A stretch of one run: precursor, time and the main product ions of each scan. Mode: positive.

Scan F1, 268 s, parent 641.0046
| 130.0846 | 61 |;
| 131.0751 | 62 |;
| 140.0725 | 61 |;
| 207.1159 | 62 |;
| 215.1823 | 54 |;
| 216.1181 | 58 |;
| 243.0915 | 67 |;
| 287.0808 | 54 |;
| 296.0958 | 100 |;
| 297.0963 | 149 |;
| 339.2231 | 67 |;
| 368.9702 | 62 |;
| 428.8810 | 62 |;
| 540.0014 | 79 |;
| 582.0289 | 84 |;
| 602.0228 | 999 |;
| 603.0142 | 64 |;
| 641.0076 | 129 |

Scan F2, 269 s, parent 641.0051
| 186.0912 | 94 |;
| 189.0113 | 96 |;
| 195.0977 | 98 |;
| 216.1413 | 138 |;
| 270.1150 | 99 |;
| 296.0911 | 196 |;
| 297.0858 | 182 |;
| 410.1837 | 102 |;
| 413.9920 | 128 |;
| 415.9870 | 90 |;
| 447.1988 | 102 |;
| 534.1080 | 90 |;
| 535.0917 | 91 |;
| 582.0121 | 161 |;
| 601.9283 | 143 |;
| 602.0231 | 999 |;
| 603.0377 | 168 |;
| 640.9973 | 117 |

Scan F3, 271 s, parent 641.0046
| 123.1192 | 63 |;
| 133.0488 | 74 |;
| 141.1474 | 68 |;
| 163.0257 | 60 |;
| 177.1151 | 73 |;
| 191.1172 | 61 |;
| 216.1305 | 66 |;
| 220.0375 | 60 |;
| 281.1097 | 69 |;
| 351.0566 | 60 |;
| 407.9900 | 63 |;
| 450.0823 | 72 |;
| 475.0191 | 71 |;
| 517.9949 | 121 |;
| 543.2131 | 73 |;
| 594.4203 | 73 |;
| 602.0215 | 999 |;
| 603.0273 | 173 |

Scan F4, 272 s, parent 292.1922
| 99.0459 | 56 |;
| 102.0927 | 101 |;
| 123.1148 | 322 |;
| 143.0950 | 148 |;
| 145.0481 | 214 |;
| 149.0134 | 55 |;
| 162.0803 | 79 |;
| 163.1002 | 57 |;
| 166.9068 | 67 |;
| 195.0324 | 77 |;
| 202.1063 | 999 |;
| 207.0182 | 64 |;
| 210.1070 | 56 |;
| 215.0012 | 61 |;
| 216.0800 | 57 |;
| 216.1209 | 191 |;
| 227.1395 | 166 |;
| 245.1522 | 153 |

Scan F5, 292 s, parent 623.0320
| 287.9474 | 46 |;
| 289.9409 | 64 |;
| 329.9580 | 54 |;
| 331.9541 | 106 |;
| 351.9584 | 99 |;
| 353.9557 | 45 |;
| 393.9701 | 202 |;
| 395.9648 | 44 |;
| 413.9777 | 171 |;
| 415.9725 | 138 |;
| 455.9880 | 187 |;
| 457.9835 | 68 |;
| 475.9951 | 210 |;
| 477.9903 | 385 |;
| 540.0063 | 999 |;
| 541.0096 | 105 |;
| 558.0164 | 310 |;
| 623.0318 | 898 |

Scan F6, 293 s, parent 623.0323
| 287.9488 | 49 |;
| 289.9429 | 60 |;
| 291.9395 | 50 |;
| 329.9568 | 50 |;
| 331.9543 | 133 |;
| 351.9611 | 87 |;
| 353.9562 | 57 |;
| 393.9708 | 240 |;
| 413.9764 | 160 |;
| 415.9724 | 130 |;
| 455.9877 | 210 |;
| 457.9836 | 66 |;
| 475.9936 | 229 |;
| 477.9890 | 396 |;
| 540.0067 | 999 |;
| 541.0115 | 115 |;
| 558.0175 | 333 |;
| 623.0313 | 929 |

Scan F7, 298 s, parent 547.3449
| 224.0119 | 32 |;
| 224.0388 | 36 |;
| 263.1140 | 35 |;
| 305.1559 | 84 |;
| 363.1095 | 57 |;
| 363.1617 | 716 |;
| 364.1660 | 113 |;
| 365.1637 | 73 |;
| 389.1660 | 32 |;
| 390.1663 | 33 |;
| 471.3276 | 48 |;
| 489.3361 | 47 |;
| 491.1363 | 36 |;
| 529.3345 | 835 |;
| 530.3502 | 162 |;
| 531.3580 | 29 |;
| 532.3525 | 29 |;
| 547.3458 | 999 |

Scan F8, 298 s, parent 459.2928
| 101.0800 | 49 |;
| 133.0614 | 58 |;
| 159.0821 | 61 |;
| 189.0915 | 58 |;
| 191.1107 | 67 |;
| 195.1144 | 56 |;
| 217.0832 | 50 |;
| 232.9259 | 54 |;
| 265.0517 | 50 |;
| 275.1100 | 987 |;
| 330.0723 | 50 |;
| 352.1911 | 68 |;
| 365.1794 | 83 |;
| 386.1364 | 55 |;
| 441.2400 | 53 |;
| 441.2840 | 999 |;
| 442.2838 | 219 |;
| 459.2961 | 718 |

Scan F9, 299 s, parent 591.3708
| 95.0848 | 12 |;
| 209.1493 | 15 |;
| 211.0940 | 14 |;
| 246.1278 | 11 |;
| 257.0711 | 13 |;
| 265.0850 | 12 |;
| 306.1539 | 12 |;
| 365.1603 | 15 |;
| 407.1869 | 283 |;
| 408.1902 | 28 |;
| 425.2863 | 15 |;
| 515.3569 | 23 |;
| 531.3766 | 14 |;
| 533.3680 | 48 |;
| 573.3607 | 487 |;
| 574.3648 | 140 |;
| 575.3613 | 35 |;
| 591.3704 | 999 |

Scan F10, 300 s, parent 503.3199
| 185.0987 | 30 |;
| 249.2203 | 22 |;
| 257.0653 | 27 |;
| 261.1307 | 62 |;
| 307.1460 | 25 |;
| 319.1348 | 999 |;
| 320.1360 | 92 |;
| 354.2983 | 26 |;
| 357.2584 | 23 |;
| 363.1424 | 34 |;
| 365.1629 | 36 |;
| 366.1656 | 22 |;
| 403.2460 | 23 |;
| 427.3062 | 69 |;
| 485.3057 | 523 |;
| 486.3143 | 106 |;
| 487.3091 | 24 |;
| 503.3189 | 580 |

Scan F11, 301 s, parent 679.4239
| 103.0438 | 18 |;
| 287.0820 | 19 |;
| 349.2028 | 13 |;
| 350.1767 | 13 |;
| 353.1652 | 25 |;
| 366.1617 | 17 |;
| 385.1891 | 11 |;
| 387.1347 | 13 |;
| 467.0547 | 11 |;
| 495.2036 | 17 |;
| 495.2491 | 45 |;
| 602.0367 | 12 |;
| 621.4208 | 16 |;
| 622.0160 | 13 |;
| 661.4152 | 148 |;
| 662.4099 | 35 |;
| 663.4008 | 11 |;
| 679.4230 | 999 |

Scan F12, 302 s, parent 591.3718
| 148.0720 | 12 |;
| 185.1008 | 14 |;
| 201.1016 | 12 |;
| 226.9486 | 11 |;
| 239.1369 | 18 |;
| 269.1544 | 16 |;
| 349.1833 | 39 |;
| 365.1611 | 14 |;
| 403.1397 | 11 |;
| 407.1899 | 136 |;
| 408.1859 | 17 |;
| 409.2035 | 12 |;
| 447.1382 | 12 |;
| 533.3715 | 54 |;
| 534.3693 | 33 |;
| 573.3610 | 405 |;
| 574.3655 | 178 |;
| 591.3699 | 999 |

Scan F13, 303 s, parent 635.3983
| 134.0898 | 15 |;
| 207.1079 | 10 |;
| 334.1817 | 10 |;
| 353.2150 | 9 |;
| 361.1968 | 9 |;
| 369.2079 | 9 |;
| 431.2433 | 10 |;
| 434.2143 | 11 |;
| 451.2123 | 122 |;
| 452.2228 | 12 |;
| 559.3889 | 28 |;
| 560.3913 | 11 |;
| 577.3954 | 31 |;
| 578.4016 | 10 |;
| 617.3873 | 200 |;
| 618.3868 | 95 |;
| 619.4056 | 25 |;
| 635.3979 | 999 |

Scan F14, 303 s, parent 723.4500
| 103.0405 | 44 |;
| 153.1149 | 44 |;
| 198.9434 | 47 |;
| 216.1131 | 41 |;
| 278.1395 | 47 |;
| 354.1787 | 41 |;
| 409.1172 | 55 |;
| 467.2063 | 42 |;
| 535.0679 | 49 |;
| 539.2680 | 45 |;
| 581.2863 | 56 |;
| 620.9272 | 51 |;
| 622.0247 | 44 |;
| 635.9589 | 42 |;
| 673.1037 | 43 |;
| 705.4390 | 107 |;
| 706.4473 | 74 |;
| 723.4495 | 999 |

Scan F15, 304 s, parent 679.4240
| 131.0726 | 13 |;
| 133.0906 | 10 |;
| 140.0700 | 15 |;
| 173.1278 | 9 |;
| 198.1380 | 15 |;
| 274.9767 | 11 |;
| 398.9869 | 9 |;
| 489.2606 | 11 |;
| 495.2455 | 35 |;
| 496.2407 | 9 |;
| 603.4133 | 10 |;
| 621.3455 | 10 |;
| 621.4146 | 32 |;
| 622.4315 | 16 |;
| 661.4144 | 177 |;
| 662.4221 | 49 |;
| 663.4495 | 12 |;
| 679.4240 | 999 |

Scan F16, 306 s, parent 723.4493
| 177.1168 | 22 |;
| 202.1019 | 15 |;
| 216.1221 | 16 |;
| 257.1122 | 16 |;
| 269.1583 | 16 |;
| 301.1502 | 17 |;
| 341.1876 | 15 |;
| 355.1839 | 26 |;
| 357.1953 | 16 |;
| 367.2582 | 17 |;
| 539.2686 | 45 |;
| 540.2699 | 15 |;
| 657.3927 | 15 |;
| 665.4660 | 19 |;
| 666.4554 | 27 |;
| 705.4428 | 166 |;
| 706.4553 | 22 |;
| 723.4527 | 999 |

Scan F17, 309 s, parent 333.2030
| 103.0879 | 61 |;
| 123.1171 | 43 |;
| 130.0770 | 51 |;
| 130.0961 | 46 |;
| 133.1041 | 51 |;
| 135.0442 | 43 |;
| 140.1485 | 49 |;
| 155.0383 | 45 |;
| 155.0900 | 39 |;
| 177.0627 | 57 |;
| 201.0409 | 42 |;
| 202.1075 | 133 |;
| 219.0562 | 45 |;
| 227.1438 | 72 |;
| 233.0941 | 43 |;
| 238.0559 | 42 |;
| 331.1617 | 50 |;
| 333.2019 | 999 |

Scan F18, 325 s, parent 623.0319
| 289.9439 | 62 |;
| 291.9388 | 49 |;
| 331.9523 | 97 |;
| 351.9588 | 70 |;
| 353.9548 | 45 |;
| 393.9695 | 235 |;
| 395.9630 | 44 |;
| 413.9763 | 152 |;
| 415.9742 | 148 |;
| 455.9872 | 186 |;
| 457.9847 | 65 |;
| 475.9933 | 226 |;
| 477.9893 | 380 |;
| 540.0059 | 957 |;
| 541.0103 | 119 |;
| 558.0172 | 355 |;
| 559.0199 | 43 |;
| 623.0320 | 999 |

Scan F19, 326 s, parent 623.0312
| 269.9368 | 46 |;
| 289.9418 | 63 |;
| 331.9525 | 113 |;
| 351.9587 | 79 |;
| 353.9553 | 52 |;
| 373.9604 | 45 |;
| 393.9691 | 227 |;
| 413.9748 | 152 |;
| 415.9723 | 142 |;
| 455.9877 | 182 |;
| 457.9832 | 60 |;
| 475.9940 | 210 |;
| 477.9898 | 390 |;
| 478.9855 | 46 |;
| 540.0057 | 999 |;
| 541.0072 | 124 |;
| 558.0158 | 306 |;
| 623.0316 | 970 |

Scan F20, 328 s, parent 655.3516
| 261.1100 | 31 |;
| 329.1413 | 26 |;
| 331.1875 | 195 |;
| 332.1912 | 20 |;
| 347.1536 | 263 |;
| 348.1563 | 57 |;
| 355.1771 | 35 |;
| 365.1630 | 999 |;
| 366.1668 | 163 |;
| 367.1719 | 24 |;
| 383.1727 | 97 |;
| 655.3539 | 21 |

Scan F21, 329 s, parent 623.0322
| 283.0203 | 47 |;
| 287.9482 | 53 |;
| 289.9441 | 65 |;
| 291.9369 | 50 |;
| 331.9543 | 92 |;
| 351.9600 | 79 |;
| 353.9554 | 49 |;
| 393.9688 | 198 |;
| 413.9763 | 133 |;
| 415.9709 | 119 |;
| 455.9859 | 181 |;
| 457.9825 | 63 |;
| 475.9927 | 213 |;
| 477.9892 | 379 |;
| 540.0052 | 979 |;
| 541.0084 | 116 |;
| 558.0166 | 308 |;
| 623.0320 | 999 |

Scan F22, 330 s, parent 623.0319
| 287.9466 | 47 |;
| 289.9425 | 73 |;
| 291.9379 | 44 |;
| 331.9543 | 99 |;
| 351.9593 | 69 |;
| 353.9548 | 43 |;
| 393.9703 | 189 |;
| 395.9690 | 42 |;
| 413.9766 | 120 |;
| 415.9706 | 134 |;
| 455.9875 | 184 |;
| 457.9831 | 57 |;
| 475.9942 | 198 |;
| 477.9890 | 326 |;
| 540.0062 | 894 |;
| 541.0090 | 118 |;
| 558.0168 | 323 |;
| 623.0322 | 999 |

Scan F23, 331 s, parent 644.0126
| 124.9431 | 47 |;
| 149.0608 | 57 |;
| 270.2846 | 61 |;
| 282.2557 | 42 |;
| 282.2852 | 102 |;
| 286.9892 | 202 |;
| 300.2903 | 45 |;
| 318.2998 | 247 |;
| 319.2953 | 60 |;
| 331.1864 | 364 |;
| 332.1932 | 115 |;
| 333.1947 | 102 |;
| 335.2188 | 999 |;
| 336.2170 | 135 |;
| 353.1671 | 47 |;
| 365.1705 | 55 |;
| 641.2759 | 50 |;
| 644.0081 | 146 |

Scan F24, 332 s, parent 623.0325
| 287.9461 | 50 |;
| 289.9428 | 58 |;
| 331.9539 | 106 |;
| 351.9611 | 79 |;
| 353.9581 | 47 |;
| 373.9672 | 47 |;
| 393.9691 | 218 |;
| 413.9761 | 155 |;
| 415.9718 | 124 |;
| 455.9864 | 188 |;
| 457.9824 | 56 |;
| 475.9939 | 205 |;
| 477.9886 | 351 |;
| 478.9854 | 48 |;
| 540.0060 | 963 |;
| 541.0085 | 112 |;
| 558.0168 | 315 |;
| 623.0317 | 999 |

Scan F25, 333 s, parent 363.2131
| 102.0961 | 26 |;
| 121.0691 | 25 |;
| 146.0548 | 31 |;
| 189.1613 | 29 |;
| 202.0939 | 25 |;
| 221.0491 | 24 |;
| 226.0715 | 23 |;
| 263.1253 | 46 |;
| 285.1873 | 25 |;
| 313.1765 | 287 |;
| 314.1773 | 43 |;
| 331.1837 | 118 |;
| 332.1951 | 26 |;
| 345.2014 | 113 |;
| 346.2070 | 60 |;
| 351.1541 | 23 |;
| 361.0629 | 24 |;
| 363.2125 | 999 |

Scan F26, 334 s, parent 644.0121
| 115.0390 | 62 |;
| 201.0095 | 79 |;
| 216.1272 | 55 |;
| 220.0393 | 56 |;
| 295.9525 | 58 |;
| 331.1848 | 943 |;
| 332.1899 | 246 |;
| 333.1914 | 131 |;
| 334.2104 | 100 |;
| 335.1775 | 74 |;
| 335.2166 | 999 |;
| 336.2218 | 173 |;
| 337.2657 | 64 |;
| 347.1545 | 74 |;
| 393.9651 | 118 |;
| 401.2420 | 60 |;
| 588.2303 | 57 |;
| 602.0261 | 273 |

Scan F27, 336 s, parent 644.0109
| 124.1242 | 26 |;
| 137.0621 | 26 |;
| 219.0148 | 25 |;
| 223.1672 | 26 |;
| 328.3165 | 25 |;
| 331.1866 | 999 |;
| 332.1906 | 116 |;
| 333.1534 | 29 |;
| 333.2019 | 797 |;
| 334.2104 | 128 |;
| 335.2188 | 464 |;
| 336.2191 | 34 |;
| 367.1771 | 26 |;
| 368.1901 | 23 |;
| 387.2032 | 25 |;
| 501.2893 | 23 |;
| 602.0211 | 71 |;
| 644.0041 | 38 |

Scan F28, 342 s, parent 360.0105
| 96.0899 | 585 |;
| 123.1233 | 481 |;
| 129.0437 | 366 |;
| 164.9159 | 426 |;
| 173.0479 | 463 |;
| 189.0103 | 360 |;
| 202.1044 | 999 |;
| 203.1171 | 560 |;
| 219.0591 | 505 |;
| 273.0282 | 360 |;
| 300.1634 | 457 |;
| 300.9079 | 378 |;
| 301.1958 | 439 |;
| 311.3040 | 347 |;
| 321.2313 | 378 |;
| 335.1544 | 469 |;
| 338.2028 | 402 |;
| 354.1648 | 396 |

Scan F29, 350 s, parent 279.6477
| 95.0851 | 118 |;
| 104.1089 | 259 |;
| 109.1050 | 92 |;
| 123.1178 | 195 |;
| 124.9969 | 92 |;
| 149.0116 | 176 |;
| 156.0165 | 86 |;
| 162.9498 | 71 |;
| 172.9527 | 94 |;
| 179.1363 | 74 |;
| 184.0740 | 999 |;
| 190.9683 | 107 |;
| 202.1067 | 86 |;
| 216.9786 | 226 |;
| 228.9750 | 126 |;
| 236.9843 | 78 |;
| 240.1053 | 99 |;
| 246.9892 | 161 |

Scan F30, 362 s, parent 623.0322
| 125.9938 | 41 |;
| 289.9449 | 59 |;
| 329.9587 | 40 |;
| 331.9548 | 95 |;
| 351.9583 | 75 |;
| 393.9709 | 215 |;
| 413.9752 | 138 |;
| 415.9725 | 138 |;
| 455.9879 | 193 |;
| 457.9808 | 68 |;
| 475.9926 | 236 |;
| 477.9879 | 410 |;
| 478.9881 | 44 |;
| 540.0052 | 999 |;
| 541.0076 | 114 |;
| 558.0156 | 358 |;
| 559.0155 | 40 |;
| 623.0313 | 956 |

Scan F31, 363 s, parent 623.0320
| 287.9456 | 43 |;
| 289.9430 | 55 |;
| 331.9545 | 99 |;
| 333.9477 | 39 |;
| 351.9588 | 73 |;
| 353.9527 | 55 |;
| 393.9693 | 177 |;
| 413.9751 | 169 |;
| 415.9716 | 148 |;
| 455.9868 | 187 |;
| 457.9832 | 65 |;
| 475.9946 | 222 |;
| 477.9902 | 361 |;
| 478.9889 | 57 |;
| 540.0059 | 945 |;
| 541.0082 | 127 |;
| 558.0180 | 277 |;
| 623.0314 | 999 |

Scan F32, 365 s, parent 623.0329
| 287.9465 | 40 |;
| 289.9439 | 68 |;
| 290.9288 | 40 |;
| 291.9351 | 41 |;
| 331.9531 | 92 |;
| 351.9590 | 83 |;
| 393.9701 | 193 |;
| 413.9771 | 125 |;
| 415.9730 | 127 |;
| 455.9870 | 168 |;
| 457.9847 | 59 |;
| 475.9935 | 231 |;
| 477.9876 | 374 |;
| 478.9821 | 48 |;
| 540.0062 | 999 |;
| 541.0090 | 118 |;
| 558.0166 | 314 |;
| 623.0328 | 992 |

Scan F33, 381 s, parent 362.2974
| 102.0922 | 373 |;
| 103.0921 | 75 |;
| 112.0339 | 48 |;
| 123.1187 | 305 |;
| 124.1236 | 43 |;
| 128.1069 | 85 |;
| 145.0477 | 120 |;
| 184.1716 | 69 |;
| 202.1098 | 166 |;
| 203.1142 | 54 |;
| 283.2612 | 999 |;
| 284.1796 | 59 |;
| 284.2642 | 246 |;
| 300.2881 | 140 |;
| 302.1973 | 232 |;
| 340.3207 | 854 |;
| 341.3263 | 131 |;
| 342.3322 | 53 |

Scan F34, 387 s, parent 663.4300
| 107.0862 | 50 |;
| 119.0807 | 61 |;
| 246.0213 | 50 |;
| 279.2291 | 47 |;
| 313.9888 | 61 |;
| 317.2283 | 50 |;
| 318.1985 | 58 |;
| 332.9774 | 48 |;
| 333.1752 | 72 |;
| 338.2286 | 51 |;
| 351.1839 | 189 |;
| 352.1819 | 77 |;
| 353.2032 | 66 |;
| 354.1215 | 61 |;
| 495.2336 | 157 |;
| 605.4075 | 82 |;
| 622.0209 | 274 |;
| 663.4229 | 999 |

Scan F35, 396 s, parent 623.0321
| 269.9375 | 53 |;
| 287.9466 | 61 |;
| 289.9407 | 72 |;
| 291.9398 | 62 |;
| 329.9556 | 60 |;
| 331.9516 | 121 |;
| 351.9597 | 101 |;
| 393.9702 | 238 |;
| 413.9750 | 173 |;
| 415.9722 | 158 |;
| 455.9869 | 258 |;
| 457.9819 | 79 |;
| 475.9927 | 260 |;
| 477.9887 | 455 |;
| 540.0060 | 999 |;
| 541.0083 | 129 |;
| 558.0170 | 343 |;
| 623.0319 | 932 |

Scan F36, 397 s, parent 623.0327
| 125.9922 | 45 |;
| 269.9398 | 43 |;
| 289.9439 | 77 |;
| 290.9248 | 53 |;
| 331.9539 | 104 |;
| 351.9608 | 98 |;
| 393.9712 | 229 |;
| 413.9765 | 137 |;
| 415.9717 | 149 |;
| 455.9872 | 191 |;
| 457.9851 | 53 |;
| 475.9932 | 232 |;
| 477.9867 | 354 |;
| 478.9875 | 45 |;
| 540.0065 | 999 |;
| 541.0108 | 102 |;
| 558.0168 | 321 |;
| 623.0321 | 880 |

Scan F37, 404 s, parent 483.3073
| 147.0385 | 122 |;
| 163.0714 | 364 |;
| 183.0772 | 82 |;
| 187.0753 | 72 |;
| 201.0850 | 70 |;
| 227.1399 | 79 |;
| 283.1665 | 233 |;
| 309.2209 | 235 |;
| 341.1764 | 173 |;
| 395.2584 | 145 |;
| 423.2480 | 605 |;
| 424.2640 | 137 |;
| 424.2951 | 75 |;
| 437.3001 | 380 |;
| 438.2993 | 137 |;
| 441.2573 | 80 |;
| 452.2805 | 84 |;
| 483.3081 | 999 |

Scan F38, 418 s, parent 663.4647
| 119.0802 | 19 |;
| 145.1121 | 18 |;
| 162.0683 | 15 |;
| 201.0739 | 18 |;
| 203.1089 | 22 |;
| 209.1389 | 21 |;
| 285.3336 | 26 |;
| 287.0466 | 20 |;
| 305.2042 | 16 |;
| 322.1462 | 16 |;
| 326.2816 | 17 |;
| 457.0040 | 17 |;
| 460.1494 | 16 |;
| 519.2598 | 46 |;
| 519.9949 | 15 |;
| 590.3742 | 18 |;
| 622.0224 | 66 |;
| 663.4645 | 999 |

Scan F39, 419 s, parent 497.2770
| 121.1033 | 10 |;
| 145.0500 | 12 |;
| 185.0739 | 11 |;
| 200.0851 | 10 |;
| 283.1089 | 10 |;
| 329.0933 | 10 |;
| 385.0653 | 11 |;
| 385.1549 | 65 |;
| 386.1669 | 11 |;
| 406.1716 | 10 |;
| 441.1145 | 10 |;
| 441.2171 | 415 |;
| 442.2179 | 82 |;
| 443.2237 | 29 |;
| 459.2289 | 28 |;
| 465.3011 | 11 |;
| 494.5615 | 20 |;
| 497.2768 | 999 |

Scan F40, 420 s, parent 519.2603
| 121.1009 | 9 |;
| 133.0964 | 6 |;
| 227.0298 | 6 |;
| 251.0492 | 63 |;
| 251.1387 | 11 |;
| 252.0523 | 34 |;
| 257.0324 | 6 |;
| 262.1727 | 6 |;
| 307.1061 | 108 |;
| 308.1137 | 28 |;
| 363.1141 | 8 |;
| 363.1694 | 97 |;
| 364.1757 | 37 |;
| 365.1806 | 15 |;
| 419.2370 | 6 |;
| 420.2297 | 8 |;
| 503.2397 | 6 |;
| 519.2587 | 999 |

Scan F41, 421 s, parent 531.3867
| 251.0475 | 36 |;
| 292.0780 | 9 |;
| 307.1076 | 125 |;
| 354.2268 | 5 |;
| 363.0591 | 6 |;
| 363.1741 | 129 |;
| 364.1796 | 8 |;
| 419.2360 | 15 |;
| 475.2935 | 6 |;
| 531.3864 | 999 |

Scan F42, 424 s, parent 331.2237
| 123.1209 | 168 |;
| 125.1150 | 69 |;
| 145.0482 | 137 |;
| 149.1250 | 62 |;
| 150.1436 | 63 |;
| 168.0620 | 70 |;
| 202.1002 | 54 |;
| 213.0180 | 65 |;
| 227.1370 | 68 |;
| 245.1510 | 108 |;
| 251.0107 | 53 |;
| 312.3109 | 60 |;
| 312.9777 | 56 |;
| 320.1271 | 63 |;
| 329.1449 | 64 |;
| 329.2366 | 90 |;
| 331.2222 | 999 |

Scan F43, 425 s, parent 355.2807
| 101.1120 | 39 |;
| 123.1192 | 72 |;
| 145.0505 | 68 |;
| 147.0939 | 38 |;
| 149.0576 | 33 |;
| 202.1062 | 47 |;
| 206.1360 | 41 |;
| 258.1677 | 157 |;
| 259.1726 | 39 |;
| 271.7766 | 35 |;
| 282.3218 | 44 |;
| 296.3300 | 909 |;
| 297.3345 | 185 |;
| 311.2932 | 256 |;
| 312.2956 | 95 |;
| 338.3767 | 999 |;
| 339.3816 | 437 |;
| 355.2827 | 518 |

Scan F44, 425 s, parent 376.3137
| 102.0932 | 544 |;
| 103.0985 | 75 |;
| 123.1173 | 276 |;
| 128.1101 | 69 |;
| 159.1255 | 56 |;
| 184.1682 | 121 |;
| 202.1047 | 66 |;
| 258.1660 | 64 |;
| 284.1861 | 63 |;
| 302.1966 | 428 |;
| 303.1957 | 59 |;
| 311.2961 | 786 |;
| 312.2935 | 218 |;
| 368.3514 | 999 |;
| 369.3560 | 238 |;
| 370.3612 | 68 |;
| 374.3019 | 129 |;
| 376.3095 | 96 |

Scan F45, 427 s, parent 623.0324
| 289.9438 | 78 |;
| 291.9381 | 54 |;
| 331.9522 | 170 |;
| 333.9496 | 54 |;
| 351.9594 | 97 |;
| 353.9545 | 61 |;
| 393.9691 | 267 |;
| 413.9764 | 163 |;
| 415.9724 | 145 |;
| 455.9877 | 252 |;
| 457.9843 | 76 |;
| 475.9940 | 225 |;
| 477.9892 | 404 |;
| 478.9860 | 53 |;
| 540.0063 | 998 |;
| 541.0093 | 122 |;
| 558.0173 | 343 |;
| 623.0308 | 999 |

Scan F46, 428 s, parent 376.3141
| 102.0915 | 406 |;
| 123.1176 | 315 |;
| 128.1096 | 80 |;
| 197.1295 | 102 |;
| 202.1068 | 105 |;
| 209.1375 | 76 |;
| 229.1548 | 82 |;
| 230.1196 | 63 |;
| 261.0665 | 60 |;
| 283.0951 | 58 |;
| 293.2363 | 57 |;
| 302.1949 | 682 |;
| 303.2079 | 150 |;
| 311.2973 | 487 |;
| 312.3011 | 141 |;
| 368.3499 | 999 |;
| 369.3482 | 215 |;
| 374.2998 | 144 |

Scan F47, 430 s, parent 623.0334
| 269.9360 | 47 |;
| 291.9383 | 51 |;
| 331.9545 | 130 |;
| 351.9568 | 92 |;
| 353.9565 | 50 |;
| 373.9623 | 52 |;
| 393.9702 | 238 |;
| 413.9740 | 120 |;
| 415.9701 | 151 |;
| 455.9865 | 200 |;
| 457.9847 | 53 |;
| 475.9930 | 200 |;
| 477.9884 | 383 |;
| 478.9872 | 61 |;
| 540.0062 | 990 |;
| 541.0117 | 117 |;
| 558.0164 | 306 |;
| 623.0318 | 999 |

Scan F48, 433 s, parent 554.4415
| 102.0937 | 119 |;
| 123.1164 | 106 |;
| 128.1085 | 40 |;
| 283.2617 | 478 |;
| 284.2675 | 110 |;
| 299.2012 | 36 |;
| 300.2955 | 43 |;
| 340.3201 | 999 |;
| 341.3228 | 263 |;
| 342.3225 | 35 |;
| 366.3372 | 89 |;
| 551.5947 | 22 |;
| 552.6073 | 46 |;
| 554.4397 | 157 |

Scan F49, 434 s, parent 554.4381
| 102.0929 | 176 |;
| 115.0392 | 46 |;
| 123.1175 | 144 |;
| 124.1227 | 31 |;
| 283.2591 | 444 |;
| 284.2638 | 106 |;
| 299.1898 | 32 |;
| 300.2804 | 21 |;
| 340.3192 | 999 |;
| 341.3210 | 216 |;
| 342.3218 | 39 |;
| 342.3494 | 20 |;
| 366.3295 | 48 |;
| 368.3436 | 21 |;
| 554.4416 | 120 |

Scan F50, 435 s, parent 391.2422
| 123.1141 | 55 |;
| 128.0997 | 62 |;
| 131.0869 | 65 |;
| 143.0796 | 122 |;
| 149.0210 | 54 |;
| 159.1250 | 94 |;
| 210.1437 | 62 |;
| 223.0464 | 70 |;
| 227.1567 | 71 |;
| 235.1426 | 53 |;
| 248.1476 | 107 |;
| 267.8766 | 62 |;
| 274.1663 | 55 |;
| 284.3270 | 64 |;
| 302.1371 | 67 |;
| 359.2202 | 89 |;
| 375.2998 | 125 |;
| 391.2441 | 999 |

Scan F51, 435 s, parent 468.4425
| 102.0932 | 130 |;
| 123.1165 | 48 |;
| 184.1714 | 29 |;
| 311.2928 | 762 |;
| 312.2972 | 168 |;
| 328.3191 | 149 |;
| 329.3217 | 26 |;
| 368.3499 | 999 |;
| 369.3538 | 264 |;
| 370.3620 | 25 |;
| 394.3618 | 21 |;
| 468.4383 | 369 |

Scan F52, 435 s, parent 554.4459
| 102.0922 | 75 |;
| 115.0392 | 39 |;
| 123.1151 | 117 |;
| 128.1072 | 31 |;
| 136.1155 | 28 |;
| 185.0288 | 27 |;
| 244.8716 | 36 |;
| 283.2579 | 259 |;
| 284.2658 | 85 |;
| 301.2018 | 28 |;
| 340.3196 | 999 |;
| 341.3169 | 240 |;
| 358.0624 | 23 |;
| 366.3375 | 52 |;
| 534.5850 | 24 |;
| 551.5875 | 57 |;
| 552.6091 | 64 |;
| 554.4471 | 51 |

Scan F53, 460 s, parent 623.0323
| 269.9376 | 46 |;
| 317.2076 | 139 |;
| 331.1871 | 81 |;
| 331.9515 | 85 |;
| 351.9615 | 53 |;
| 353.9539 | 45 |;
| 393.9698 | 163 |;
| 413.9759 | 101 |;
| 415.9735 | 101 |;
| 455.9872 | 158 |;
| 457.9834 | 44 |;
| 475.9936 | 160 |;
| 477.9884 | 319 |;
| 478.9873 | 44 |;
| 540.0054 | 800 |;
| 541.0092 | 103 |;
| 558.0153 | 278 |;
| 623.0327 | 999 |

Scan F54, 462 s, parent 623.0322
| 269.9360 | 45 |;
| 289.9432 | 63 |;
| 331.9525 | 107 |;
| 351.9609 | 84 |;
| 353.9557 | 49 |;
| 393.9706 | 206 |;
| 395.9647 | 43 |;
| 413.9761 | 136 |;
| 415.9716 | 130 |;
| 455.9884 | 221 |;
| 457.9839 | 53 |;
| 475.9945 | 234 |;
| 477.9893 | 378 |;
| 540.0065 | 977 |;
| 541.0101 | 96 |;
| 558.0176 | 319 |;
| 559.0163 | 48 |;
| 623.0322 | 999 |

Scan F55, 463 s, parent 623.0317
| 287.9484 | 53 |;
| 289.9426 | 66 |;
| 317.2093 | 54 |;
| 331.9550 | 119 |;
| 351.9568 | 68 |;
| 353.9552 | 69 |;
| 393.9712 | 230 |;
| 413.9752 | 129 |;
| 415.9725 | 173 |;
| 455.9872 | 162 |;
| 457.9813 | 56 |;
| 475.9938 | 194 |;
| 477.9885 | 355 |;
| 478.9870 | 60 |;
| 540.0057 | 999 |;
| 541.0090 | 126 |;
| 558.0157 | 363 |;
| 623.0309 | 984 |

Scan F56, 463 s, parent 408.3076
| 109.1017 | 89 |;
| 133.0670 | 88 |;
| 136.0750 | 320 |;
| 150.0917 | 99 |;
| 164.1042 | 141 |;
| 175.1252 | 92 |;
| 178.1172 | 232 |;
| 179.1193 | 93 |;
| 192.1394 | 294 |;
| 206.1555 | 303 |;
| 220.1634 | 89 |;
| 221.1744 | 133 |;
| 250.1784 | 999 |;
| 251.1793 | 370 |;
| 265.2081 | 107 |;
| 266.1689 | 120 |;
| 267.1796 | 105 |;
| 391.2977 | 101 |

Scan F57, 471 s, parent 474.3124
| 147.1187 | 23 |;
| 174.0295 | 28 |;
| 250.0622 | 416 |;
| 251.0624 | 28 |;
| 306.1259 | 692 |;
| 307.1254 | 124 |;
| 308.1270 | 24 |;
| 362.1863 | 999 |;
| 363.1918 | 201 |;
| 418.2494 | 88 |;
| 419.2538 | 26 |

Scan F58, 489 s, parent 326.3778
| 109.0960 | 60 |;
| 128.1091 | 57 |;
| 129.1317 | 61 |;
| 135.1066 | 57 |;
| 153.0867 | 65 |;
| 156.1554 | 90 |;
| 167.9961 | 77 |;
| 185.0452 | 58 |;
| 186.9908 | 60 |;
| 189.1312 | 65 |;
| 240.2680 | 145 |;
| 251.2298 | 56 |;
| 271.2665 | 70 |;
| 283.3227 | 56 |;
| 308.2999 | 59 |;
| 324.2672 | 81 |;
| 324.3306 | 210 |;
| 326.3763 | 999 |

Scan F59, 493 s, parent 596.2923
| 167.0544 | 12 |;
| 185.0980 | 11 |;
| 211.0843 | 10 |;
| 240.0919 | 8 |;
| 284.3286 | 11 |;
| 311.3075 | 9 |;
| 313.3028 | 8 |;
| 340.3585 | 10 |;
| 342.2948 | 11 |;
| 421.2874 | 8 |;
| 441.2121 | 29 |;
| 442.2268 | 8 |;
| 497.2756 | 72 |;
| 498.2809 | 19 |;
| 592.6757 | 112 |;
| 593.6773 | 335 |;
| 594.6798 | 103 |;
| 596.2922 | 999 |

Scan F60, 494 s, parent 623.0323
| 287.9487 | 55 |;
| 289.9429 | 67 |;
| 290.9321 | 46 |;
| 291.9405 | 47 |;
| 331.9537 | 100 |;
| 351.9604 | 84 |;
| 373.9654 | 48 |;
| 393.9695 | 246 |;
| 413.9756 | 125 |;
| 415.9754 | 163 |;
| 455.9886 | 197 |;
| 457.9796 | 56 |;
| 475.9942 | 244 |;
| 477.9879 | 414 |;
| 540.0059 | 999 |;
| 541.0076 | 105 |;
| 558.0175 | 349 |;
| 623.0319 | 945 |

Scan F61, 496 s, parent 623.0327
| 269.9364 | 59 |;
| 287.9478 | 53 |;
| 291.9395 | 57 |;
| 331.9543 | 138 |;
| 351.9606 | 73 |;
| 373.9643 | 54 |;
| 393.9717 | 241 |;
| 395.9656 | 56 |;
| 413.9761 | 144 |;
| 415.9725 | 130 |;
| 455.9861 | 182 |;
| 457.9839 | 62 |;
| 475.9949 | 227 |;
| 477.9903 | 390 |;
| 540.0060 | 983 |;
| 541.0085 | 106 |;
| 558.0181 | 309 |;
| 623.0346 | 999 |

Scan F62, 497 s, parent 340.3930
| 102.0941 | 10 |;
| 110.0997 | 7 |;
| 150.1430 | 6 |;
| 159.0831 | 7 |;
| 172.1652 | 7 |;
| 181.0827 | 6 |;
| 186.1745 | 8 |;
| 197.2025 | 8 |;
| 240.2372 | 6 |;
| 256.2640 | 299 |;
| 257.2678 | 63 |;
| 268.2586 | 7 |;
| 298.3109 | 253 |;
| 299.3168 | 54 |;
| 300.3217 | 9 |;
| 324.1317 | 6 |;
| 338.3415 | 56 |;
| 340.3936 | 999 |

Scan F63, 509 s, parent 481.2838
| 275.1187 | 6 |;
| 481.2838 | 999 |

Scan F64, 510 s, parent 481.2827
| 480.5484 | 103 |;
| 481.2831 | 999 |;
| 481.5522 | 32 |

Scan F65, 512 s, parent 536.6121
| 265.0624 | 44 |;
| 266.0683 | 5 |;
| 282.2751 | 6 |;
| 284.3311 | 34 |;
| 285.3338 | 9 |;
| 321.1242 | 83 |;
| 322.1272 | 23 |;
| 377.1867 | 187 |;
| 378.1897 | 57 |;
| 379.1939 | 10 |;
| 433.2482 | 59 |;
| 434.2531 | 24 |;
| 489.3132 | 15 |;
| 490.3165 | 8 |;
| 534.5978 | 23 |;
| 536.6113 | 999 |

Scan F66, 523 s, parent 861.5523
| 149.0590 | 78 |;
| 163.1126 | 132 |;
| 219.1764 | 187 |;
| 259.1664 | 141 |;
| 283.0168 | 303 |;
| 415.1729 | 999 |;
| 416.1811 | 235 |;
| 471.2373 | 591 |;
| 472.2419 | 218 |;
| 527.2992 | 700 |;
| 528.3039 | 217 |;
| 563.2216 | 233 |;
| 581.2333 | 93 |;
| 619.2804 | 128 |;
| 675.3481 | 92 |;
| 731.4260 | 138 |;
| 732.4244 | 66 |;
| 861.5611 | 511 |

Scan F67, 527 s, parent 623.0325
| 269.9372 | 50 |;
| 289.9429 | 81 |;
| 291.9404 | 61 |;
| 331.9536 | 156 |;
| 351.9601 | 97 |;
| 353.9543 | 50 |;
| 393.9698 | 224 |;
| 413.9804 | 128 |;
| 415.9734 | 137 |;
| 455.9872 | 181 |;
| 457.9796 | 65 |;
| 475.9930 | 242 |;
| 477.9905 | 375 |;
| 540.0068 | 999 |;
| 541.0123 | 114 |;
| 558.0169 | 343 |;
| 620.7059 | 59 |;
| 623.0327 | 945 |

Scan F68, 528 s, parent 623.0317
| 287.9487 | 55 |;
| 289.9433 | 84 |;
| 331.9543 | 135 |;
| 351.9602 | 76 |;
| 353.9550 | 49 |;
| 393.9707 | 220 |;
| 413.9738 | 130 |;
| 415.9706 | 138 |;
| 455.9863 | 213 |;
| 457.9812 | 74 |;
| 475.9935 | 221 |;
| 477.9880 | 341 |;
| 478.9920 | 45 |;
| 540.0046 | 979 |;
| 541.0073 | 124 |;
| 558.0167 | 296 |;
| 620.7069 | 68 |;
| 623.0311 | 999 |

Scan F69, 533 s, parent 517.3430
| 149.0617 | 139 |;
| 251.0474 | 509 |;
| 253.0423 | 111 |;
| 270.3217 | 89 |;
| 291.1107 | 60 |;
| 307.1053 | 999 |;
| 308.1114 | 110 |;
| 309.1084 | 144 |;
| 325.1189 | 71 |;
| 338.3784 | 58 |;
| 363.1712 | 928 |;
| 364.1717 | 245 |;
| 365.1684 | 64 |;
| 419.2356 | 90 |;
| 454.3757 | 60 |;
| 456.3727 | 76 |;
| 477.3146 | 59 |;
| 515.4685 | 63 |

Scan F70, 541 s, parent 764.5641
| 107.0894 | 6 |;
| 123.1238 | 7 |;
| 141.0251 | 7 |;
| 167.0500 | 5 |;
| 184.0723 | 47 |;
| 185.0771 | 6 |;
| 338.3553 | 6 |;
| 485.1084 | 5 |;
| 496.3352 | 14 |;
| 497.3349 | 6 |;
| 506.3004 | 5 |;
| 525.3015 | 7 |;
| 576.5111 | 9 |;
| 602.5067 | 7 |;
| 706.6363 | 21 |;
| 720.4722 | 5 |;
| 762.4950 | 6 |;
| 764.5644 | 999 |

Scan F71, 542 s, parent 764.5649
| 120.9627 | 37 |;
| 125.0862 | 38 |;
| 154.1001 | 45 |;
| 163.1156 | 47 |;
| 164.0150 | 105 |;
| 184.0709 | 206 |;
| 185.0801 | 110 |;
| 186.0767 | 68 |;
| 217.1562 | 39 |;
| 228.1024 | 39 |;
| 541.3038 | 55 |;
| 575.5048 | 88 |;
| 576.4868 | 82 |;
| 577.5092 | 41 |;
| 624.5044 | 39 |;
| 706.6343 | 156 |;
| 707.6262 | 55 |;
| 764.5601 | 999 |

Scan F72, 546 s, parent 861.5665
| 123.1160 | 41 |;
| 259.1293 | 58 |;
| 283.0200 | 155 |;
| 284.0239 | 42 |;
| 539.3510 | 47 |;
| 558.3207 | 65 |;
| 624.4106 | 56 |;
| 711.3929 | 62 |;
| 747.4230 | 72 |;
| 759.5117 | 77 |;
| 760.5066 | 89 |;
| 785.4771 | 44 |;
| 786.4852 | 105 |;
| 787.4957 | 999 |;
| 788.4945 | 578 |;
| 789.5028 | 221 |;
| 805.5071 | 47 |;
| 861.5644 | 172 |

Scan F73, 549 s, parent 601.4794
| 95.0874 | 30 |;
| 124.0902 | 32 |;
| 163.1480 | 31 |;
| 170.1542 | 30 |;
| 175.1493 | 47 |;
| 219.1768 | 46 |;
| 305.2064 | 38 |;
| 319.2217 | 210 |;
| 320.2263 | 68 |;
| 321.2389 | 96 |;
| 322.2451 | 42 |;
| 411.3579 | 44 |;
| 598.5032 | 38 |;
| 599.4334 | 54 |;
| 599.4858 | 63 |;
| 599.5267 | 161 |;
| 599.5767 | 35 |;
| 601.4788 | 999 |

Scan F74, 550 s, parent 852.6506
| 163.1120 | 722 |;
| 164.1176 | 141 |;
| 213.0896 | 201 |;
| 219.1747 | 882 |;
| 371.2567 | 182 |;
| 372.2594 | 119 |;
| 383.2558 | 795 |;
| 384.2616 | 128 |;
| 477.3023 | 292 |;
| 489.2957 | 599 |;
| 490.3009 | 192 |;
| 545.3601 | 999 |;
| 546.3647 | 363 |;
| 547.3696 | 111 |;
| 583.3409 | 246 |;
| 601.4254 | 383 |;
| 602.4310 | 187 |;
| 852.6524 | 671 |

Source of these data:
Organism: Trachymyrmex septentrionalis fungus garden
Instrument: maXis
Extract: dichloromethane:methanol 2:1
Material: fungus garden
Method: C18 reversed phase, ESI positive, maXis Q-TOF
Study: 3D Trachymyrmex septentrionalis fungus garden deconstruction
